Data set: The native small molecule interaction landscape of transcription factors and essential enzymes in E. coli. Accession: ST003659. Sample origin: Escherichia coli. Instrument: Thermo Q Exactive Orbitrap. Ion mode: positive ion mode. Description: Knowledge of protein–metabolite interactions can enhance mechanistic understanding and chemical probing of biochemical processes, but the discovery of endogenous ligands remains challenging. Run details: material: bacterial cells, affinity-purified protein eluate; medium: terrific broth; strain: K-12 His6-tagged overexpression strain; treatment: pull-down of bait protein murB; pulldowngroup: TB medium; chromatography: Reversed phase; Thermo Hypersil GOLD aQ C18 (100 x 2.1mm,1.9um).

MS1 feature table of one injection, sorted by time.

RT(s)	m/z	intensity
16	246.076	4.5e4
18	118.158	9.3e4
20	235.094	3.6e4
21	361.149	3.6e4
22	704.800	2.8e4
23	219.079	5.0e4
27	180.100	2.9e4
30	246.077	3.6e4
31	204.251	5.8e4
31	233.079	2.7e4
31	152.070	2.6e4
31	162.907	2.2e4
34	403.980	4.9e4
34	234.076	3.5e4
34	118.259	2.3e4
38	156.078	8.4e4
38	280.087	5.3e4
38	118.094	2.5e4
39	164.929	5.2e4
39	247.860	3.2e4
40	375.139	3.7e4
40	155.956	2.8e4
41	203.242	9.4e4
41	443.973	5.6e4
41	392.024	4.4e4
43	319.188	8.7e4
43	258.223	5.2e4
44	297.212	8.9e4
44	235.139	6.2e4
44	300.012	5.6e4
44	365.192	3.2e4
45	309.168	6.3e4
45	208.938	4.0e4
45	204.246	3.9e4
45	877.817	3.5e4
47	403.176	4.5e4
48	133.974	3.1e4
50	144.138	3.6e4
50	118.259	2.2e4
72	458.999	9.4e4
72	449.983	8.4e4
72	1275.834	7.5e4
72	396.816	7.2e4
73	626.963	6.0e4
76	306.870	9.0e4
76	186.221	8.3e4
76	1278.676	6.6e4
76	118.259	6.2e4
76	254.898	5.5e4
79	120.123	9.6e4
79	108.081	6.1e4
80	162.906	9.7e4
80	1406.944	6.1e4
81	200.104	8.4e4
84	606.021	6.0e4
88	553.129	5.7e4
88	877.816	5.6e4
90	111.065	5.8e4
90	112.073	5.7e4
91	319.189	5.9e4
91	146.153	4.1e4
92	1391.373	8.8e4
92	258.216	8.5e4
92	531.147	8.1e4
92	238.080	6.6e4
93	160.133	9.1e4
93	204.251	7.1e4
93	118.259	4.1e4
95	292.180	5.5e4
95	170.950	5.2e4
95	293.243	5.2e4
97	122.096	6.4e4
98	1067.416	8.0e4
100	164.920	5.8e4
100	393.028	4.1e4
100	117.986	3.9e4
100	184.188	3.6e4
100	185.889	3.3e4
101	353.035	6.0e4
102	111.066	3.5e4
103	690.804	3.8e4
105	204.246	4.1e4
106	326.858	5.9e4
106	134.117	4.8e4
106	341.995	3.6e4
107	1136.739	4.0e4
109	220.894	6.3e4
109	738.809	3.6e4
110	328.852	4.3e4
111	261.883	5.2e4
112	804.755	4.9e4
112	342.885	3.4e4
114	190.953	3.3e4
115	260.885	6.8e4
116	235.330	7.0e4
118	222.962	4.4e4
118	165.131	2.6e4
119	396.847	8.6e4
119	224.912	4.0e4
119	282.870	3.5e4
120	418.855	6.4e4
120	159.149	3.4e4
121	202.083	7.6e4
121	334.873	7.0e4
124	196.070	9.0e4
124	221.892	8.2e4
124	312.891	5.1e4
124	368.006	4.8e4
124	202.885	4.6e4
124	156.918	4.5e4
124	502.811	4.5e4
124	111.066	3.2e4
125	120.138	9.4e4
125	462.819	5.7e4
125	118.259	3.2e4
126	105.131	3.9e4
126	306.857	3.8e4
128	155.920	9.0e4
128	238.080	4.2e4
128	877.816	4.1e4
129	160.901	8.9e4
129	302.034	8.8e4
129	180.903	7.2e4
129	242.877	6.7e4
130	154.922	7.6e4
130	451.988	3.9e4
132	568.783	5.7e4
132	132.138	4.6e4
132	579.934	4.5e4
132	224.257	3.3e4
133	203.243	9.0e4
134	327.855	4.8e4
134	139.988	3.5e4
134	263.069	3.4e4
135	279.263	3.6e4
135	202.975	3.1e4
137	204.246	2.7e4
139	202.216	5.1e4
139	117.959	4.8e4
139	159.149	3.4e4
141	152.070	3.6e4
141	204.922	3.0e4
142	242.029	7.4e4
142	709.185	6.1e4
143	322.171	6.0e4
143	287.064	5.3e4
143	462.819	5.1e4
144	238.081	4.7e4
144	218.045	4.5e4
144	238.245	3.9e4
146	303.103	6.2e4
147	233.043	4.6e4
147	363.197	3.4e4
148	344.019	4.9e4
148	183.042	3.4e4
148	121.130	2.5e4
150	118.259	2.7e4
151	261.073	8.3e4
151	176.057	4.5e4
151	294.170	3.4e4
153	493.407	6.8e4
155	204.246	3.0e4
156	240.221	4.3e4
157	279.084	7.3e4
159	115.964	9.8e4
159	338.009	6.2e4
159	235.144	6.1e4
159	202.975	3.3e4
161	117.986	3.9e4
162	200.980	5.5e4
162	222.962	4.5e4
164	364.189	9.9e4
164	201.069	4.6e4
164	457.997	4.4e4
164	367.148	3.9e4
164	273.035	3.4e4
164	224.881	2.8e4
165	233.043	4.9e4
165	146.153	4.5e4
166	443.973	5.5e4
166	258.023	3.8e4
168	186.221	6.2e4
168	238.080	4.4e4
168	224.257	3.3e4
169	414.033	3.4e4
170	314.902	5.0e4
170	287.064	3.7e4
170	180.901	3.4e4
170	139.988	3.1e4
171	298.017	7.9e4
171	553.130	4.3e4
174	279.264	3.1e4
176	575.111	4.9e4
179	303.103	4.9e4
180	329.246	6.7e4
180	234.076	4.4e4
180	258.023	3.4e4
180	111.092	3.2e4
182	1391.374	4.6e4
183	217.084	5.2e4
